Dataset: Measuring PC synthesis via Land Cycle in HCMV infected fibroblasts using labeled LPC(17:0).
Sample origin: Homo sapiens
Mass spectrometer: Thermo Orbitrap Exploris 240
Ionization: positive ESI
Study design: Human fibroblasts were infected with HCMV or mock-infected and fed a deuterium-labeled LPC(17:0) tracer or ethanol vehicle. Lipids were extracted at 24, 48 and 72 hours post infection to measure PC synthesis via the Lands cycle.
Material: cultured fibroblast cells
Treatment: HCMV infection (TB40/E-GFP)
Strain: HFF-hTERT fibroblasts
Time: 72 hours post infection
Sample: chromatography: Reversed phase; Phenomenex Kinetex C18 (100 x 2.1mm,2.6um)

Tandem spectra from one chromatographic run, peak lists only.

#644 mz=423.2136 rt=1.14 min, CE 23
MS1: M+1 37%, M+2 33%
Mass,Rel. Int.
96.868,6
125.043,7
152.199,7
299.008,7
336.702,6
367.061,7
423.214,100

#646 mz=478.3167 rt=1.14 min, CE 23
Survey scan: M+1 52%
Mass,Rel. Int.
82.871,52
96.075,63
98.078,53
104.134,49
127.137,51
166.991,48
199.047,46
202.066,100
220.889,46
405.880,58

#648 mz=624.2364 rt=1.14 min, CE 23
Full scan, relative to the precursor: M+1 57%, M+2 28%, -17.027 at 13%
Mass,Rel. Int.
72.074,96
96.021,81
172.161,78
265.228,100
268.731,88
284.357,85
386.746,82
483.473,85

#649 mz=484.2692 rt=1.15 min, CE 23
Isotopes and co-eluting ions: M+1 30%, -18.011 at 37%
Mass,Rel. Int.
61.297,43
67.795,43
68.350,43
70.786,46
88.698,43
105.740,44
153.554,46
253.319,45
259.077,50
484.276,100

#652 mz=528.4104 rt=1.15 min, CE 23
Mass,Rel. Int.
56.678,98
76.963,96
82.991,100
94.455,89
102.807,99

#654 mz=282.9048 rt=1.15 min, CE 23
Mass,Rel. Int.
68.038,100
106.864,85
223.146,95
258.053,90

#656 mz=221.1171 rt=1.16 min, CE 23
Mass,Rel. Int.
90.977,23
111.043,5
126.052,6
221.117,100

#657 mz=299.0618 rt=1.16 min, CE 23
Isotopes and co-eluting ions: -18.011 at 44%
Mass,Rel. Int.
50.949,83
53.083,82
56.373,91
56.880,93
57.484,81
72.775,86
74.707,91
77.305,100

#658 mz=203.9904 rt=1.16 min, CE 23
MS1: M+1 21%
Mass,Rel. Int.
88.978,23
186.969,12
202.089,23
203.990,100

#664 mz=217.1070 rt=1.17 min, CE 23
Mass,Rel. Int.
155.070,17
217.107,100

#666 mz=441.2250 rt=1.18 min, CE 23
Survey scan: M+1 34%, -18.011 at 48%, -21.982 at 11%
Mass,Rel. Int.
79.918,4
103.094,4
103.099,4
203.018,3
209.832,4
441.224,100

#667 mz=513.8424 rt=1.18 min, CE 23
Mass,Rel. Int.
66.413,75
71.793,83
87.589,76
97.554,91
103.050,81
109.266,82
109.599,100
120.974,82
191.704,83
261.624,87

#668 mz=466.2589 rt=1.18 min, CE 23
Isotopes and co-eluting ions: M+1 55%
Mass,Rel. Int.
63.889,99
95.010,99
125.914,95
127.077,100

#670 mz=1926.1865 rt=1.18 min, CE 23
Mass,Rel. Int.
182.273,65
202.089,100
225.143,64
226.438,64
592.085,63
706.399,66
715.418,67
747.101,64
818.749,69
973.620,66

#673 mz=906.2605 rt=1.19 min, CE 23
Mass,Rel. Int.
100.027,49
202.089,70
350.687,48
429.090,100
531.136,50
648.575,45
729.341,49
875.131,53

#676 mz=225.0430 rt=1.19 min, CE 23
Mass,Rel. Int.
58.027,23
88.978,26
131.004,25
142.109,20
149.133,24
202.066,40
225.043,100

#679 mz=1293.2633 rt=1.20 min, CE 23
Mass,Rel. Int.
160.023,85
227.129,87
260.742,95
478.111,93
984.536,100

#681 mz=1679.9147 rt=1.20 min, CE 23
Mass,Rel. Int.
151.285,79
228.126,74
259.517,75
264.150,72
306.431,72
511.522,79
891.166,85
1136.602,100
1331.542,91
1625.193,86

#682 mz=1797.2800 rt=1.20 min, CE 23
Mass,Rel. Int.
202.089,100
589.759,57
959.417,58
965.724,54
1660.614,67

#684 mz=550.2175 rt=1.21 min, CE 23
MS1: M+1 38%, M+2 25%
Mass,Rel. Int.
103.601,86
117.200,96
147.540,94
185.329,93
250.880,91
324.568,86
458.791,100
517.907,96

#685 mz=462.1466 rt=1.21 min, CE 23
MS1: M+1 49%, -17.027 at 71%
Mass,Rel. Int.
129.057,67
138.011,71
277.892,100
287.890,74
314.299,69
325.108,71
421.926,68

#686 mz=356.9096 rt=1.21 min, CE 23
Mass,Rel. Int.
79.893,60
108.036,57
202.066,100

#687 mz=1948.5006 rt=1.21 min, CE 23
Mass,Rel. Int.
187.984,93
208.137,87
392.360,93
685.792,89
774.557,100
787.865,99
868.548,95
973.224,94

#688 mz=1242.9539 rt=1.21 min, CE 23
Mass,Rel. Int.
286.073,100
320.479,99
880.880,86

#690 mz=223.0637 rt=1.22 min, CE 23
Mass,Rel. Int.
76.073,14
123.909,15
202.066,26
223.063,100

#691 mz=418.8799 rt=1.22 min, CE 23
Mass,Rel. Int.
65.517,86
81.205,84
92.804,100
100.251,94
116.877,84
167.097,100
168.452,85
180.691,90
188.564,90
200.542,79

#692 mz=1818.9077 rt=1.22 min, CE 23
Mass,Rel. Int.
167.526,100
175.697,81
180.223,96
201.390,87
231.176,92
284.088,78
552.631,83
557.083,98

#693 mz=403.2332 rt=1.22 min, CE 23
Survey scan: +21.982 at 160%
Mass,Rel. Int.
59.692,62
64.586,74
81.672,73
81.676,69
101.301,71
115.456,64
196.351,64
205.023,100

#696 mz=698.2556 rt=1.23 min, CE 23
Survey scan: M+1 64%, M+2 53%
Mass,Rel. Int.
115.962,41
221.084,39
226.894,38
239.095,90
295.103,100
354.327,33
634.914,36
641.585,47

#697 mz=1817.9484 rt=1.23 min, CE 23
Mass,Rel. Int.
343.992,84
513.354,90
532.582,87
567.631,86
633.008,92
816.252,93
877.730,93
947.012,93
1306.623,100
